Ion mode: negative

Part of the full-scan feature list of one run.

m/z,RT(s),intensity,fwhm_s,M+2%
115.007,382,1.0e1,3,-
611.159,382,1.3e1,3,-
133.017,382,9.1e0,5,-
183.010,383,1.3e1,5,-
123.901,383,8.1e0,6,-
183.016,383,1.3e1,5,-
135.116,383,1.3e1,5,-
712.020,383,1.2e1,4,-
757.024,383,7.1e0,7,-
551.114,383,4.1e0,6,-
648.229,383,4.1e0,4,-
561.341,384,2.1e1,4,-
545.331,384,1.3e1,6,-
100.932,384,2.0e1,4,-
144.919,384,1.1e1,6,-
144.923,385,1.0e1,6,-
115.001,385,8.1e0,2,-
101.937,386,1.2e1,3,-
118.994,386,1.0e1,8,-
573.230,386,8.1e0,4,-
103.920,386,1.6e1,9,-
117.931,387,1.9e1,2,-
206.966,387,1.7e1,4,-
162.985,387,1.1e1,15,-
134.986,387,1.1e1,4,-
203.058,387,5.1e0,4,-
657.101,388,1.2e1,5,-
134.981,388,7.6e0,4,-
641.108,389,1.1e1,2,-
100.934,389,1.9e1,5,-
447.200,389,5.1e0,3,-
176.858,389,4.1e0,4,-
565.355,390,5.1e0,3,-
575.308,390,1.4e1,9,-
173.872,390,9.7e0,5,-
223.061,390,6.0e0,4,-
102.949,391,3.2e1,20,-
199.851,391,3.0e0,3,-
833.375,391,5.1e0,5,-
145.929,392,1.7e1,3,-
501.305,392,1.0e1,4,-
206.974,393,2.1e1,6,-
225.113,394,8.0e0,4,-
125.932,394,7.1e0,4,-
764.302,394,5.0e0,3,-
145.932,395,1.5e1,7,-
427.092,395,4.9e0,4,-
272.791,395,5.7e0,3,-
118.991,397,9.1e0,4,-
179.107,397,9.1e0,4,-
837.284,397,4.6e0,4,-
103.924,397,1.7e1,3,-
134.898,397,8.1e0,4,-
603.319,398,2.6e1,4,-
112.984,398,9.1e0,6,-
160.839,398,6.1e0,3,-
502.289,399,4.1e0,4,-
115.920,400,3.5e1,73,-
561.330,400,1.7e1,10,-
117.927,400,1.4e1,3,-
543.302,400,1.2e1,2,-
118.997,400,7.1e0,5,-
173.874,401,1.4e1,3,-
146.937,401,2.0e1,8,-
174.879,401,1.4e1,5,-
164.845,401,4.1e0,4,-
103.922,402,1.2e1,4,-
123.900,402,8.1e0,6,-
559.303,402,5.1e0,6,-
378.771,402,3.0e0,5,-
603.338,402,2.9e1,6,-
134.985,402,8.1e0,6,-
127.872,403,9.3e0,4,-
483.279,403,7.1e0,4,-
189.867,403,3.0e0,3,-
133.016,405,5.1e0,7,-
162.985,405,1.2e1,7,-
122.897,405,4.1e0,3,-
445.149,406,1.5e1,4,-
535.070,406,1.2e1,4,-
206.972,407,1.8e1,9,-
103.918,407,1.7e1,2,-
133.009,407,6.1e0,4,-
178.976,408,1.1e1,18,-
218.869,408,9.1e0,4,-
162.891,408,3.2e0,3,-
100.934,408,2.3e1,15,-
118.931,409,9.1e0,4,-
599.284,409,5.1e0,4,-
174.873,409,1.2e1,9,-
216.851,409,4.1e0,5,-
144.920,410,9.2e0,4,-
160.846,410,5.1e0,6,-
113.924,410,4.5e0,4,-
101.936,410,9.1e0,7,-
117.929,411,2.4e1,6,-
146.940,411,1.8e1,7,-
169.880,411,4.1e0,5,-
441.229,413,7.1e0,5,-
135.901,413,7.1e0,4,-
134.893,413,9.1e0,8,-
125.877,414,1.6e1,5,-
114.935,414,1.2e1,4,-
751.370,414,8.6e0,4,-
519.319,414,4.1e0,3,-
172.863,415,1.1e1,3,-
187.852,415,1.0e1,4,-
162.981,416,1.6e1,4,-
749.371,416,8.1e0,5,-
101.939,416,8.1e0,4,-
101.939,417,8.1e0,4,-
180.894,417,6.1e0,5,-
492.107,417,3.8e0,3,-
100.933,418,2.0e1,6,-
206.975,418,2.3e1,9,-
115.920,419,3.9e1,23,-
102.951,419,2.6e1,4,-
144.918,419,1.8e1,7,-
118.990,419,7.1e0,6,-
183.014,419,1.8e1,7,-
218.865,419,1.2e1,5,-
145.928,420,1.6e1,6,-
172.864,420,6.4e0,5,-
157.866,420,5.1e0,4,-
677.132,420,1.2e1,5,-
118.934,420,8.8e0,6,-
162.985,420,8.5e0,3,-
561.332,420,5.1e0,4,-
603.340,421,1.6e1,6,-
173.874,421,1.3e1,8,-
117.929,421,1.9e1,12,-
134.987,423,1.0e1,11,-
218.864,424,1.3e1,7,-
677.124,425,1.3e1,5,-
135.903,425,6.1e0,4,-
145.927,425,1.2e1,2,-
100.930,426,2.1e1,13,-
162.901,426,5.1e0,4,-
645.286,427,3.0e0,4,-
217.858,427,8.1e0,2,-
199.849,427,6.1e0,4,-
146.939,428,1.9e1,8,-
173.868,428,1.7e1,7,-
183.010,428,1.2e1,5,-
262.860,428,1.2e1,5,-
125.930,428,8.1e0,4,-
112.984,429,7.1e0,4,-
309.096,430,1.3e1,5,-
115.918,431,2.5e1,4,-
157.868,431,5.1e0,4,-
272.792,431,6.1e0,4,-
587.377,431,3.0e0,4,-
125.875,432,1.8e1,3,-
146.935,433,2.0e1,3,-
145.931,433,1.9e1,11,-
174.871,433,1.0e1,4,-
133.015,433,5.1e0,5,-
103.921,434,1.9e1,33,-
135.909,434,6.9e0,3,-
127.869,435,1.3e1,5,-
134.894,435,1.1e1,11,-
206.973,436,2.7e1,8,-
100.933,437,2.3e1,3,-
144.924,438,1.3e1,5,-
127.873,438,1.2e1,2,-
215.871,438,5.1e0,4,-
176.853,438,4.3e0,3,-
115.920,438,3.2e1,6,-
242.173,439,4.5e1,5,-
102.949,439,3.3e1,43,-
190.925,439,1.0e1,7,-
262.851,439,1.2e1,6,-
173.875,440,1.6e1,6,-
206.967,441,1.7e1,3,-
175.862,441,5.1e0,5,-
677.125,443,1.2e1,4,-
146.937,443,1.2e1,4,-
123.897,443,7.1e0,9,-
141.867,443,5.1e0,6,-
125.874,443,2.0e1,9,-
170.827,444,5.1e0,4,-
605.324,444,3.0e0,5,-
117.928,445,2.1e1,10,-
173.867,445,1.5e1,5,-
114.933,445,1.0e1,12,-
178.975,445,9.1e0,6,-
469.777,445,6.1e0,5,-
103.916,446,1.1e1,5,-
118.993,446,6.1e0,3,-
137.011,447,3.4e1,2,-
102.950,447,2.7e1,4,-
144.925,448,1.5e1,4,-
206.972,450,1.9e1,6,-
391.174,450,1.1e1,4,-
135.904,451,9.1e0,7,-
160.846,451,5.1e0,4,-
329.233,452,4.5e1,9,-
162.986,452,1.1e1,3,-
102.947,453,3.0e1,13,-
127.870,453,1.4e1,11,-
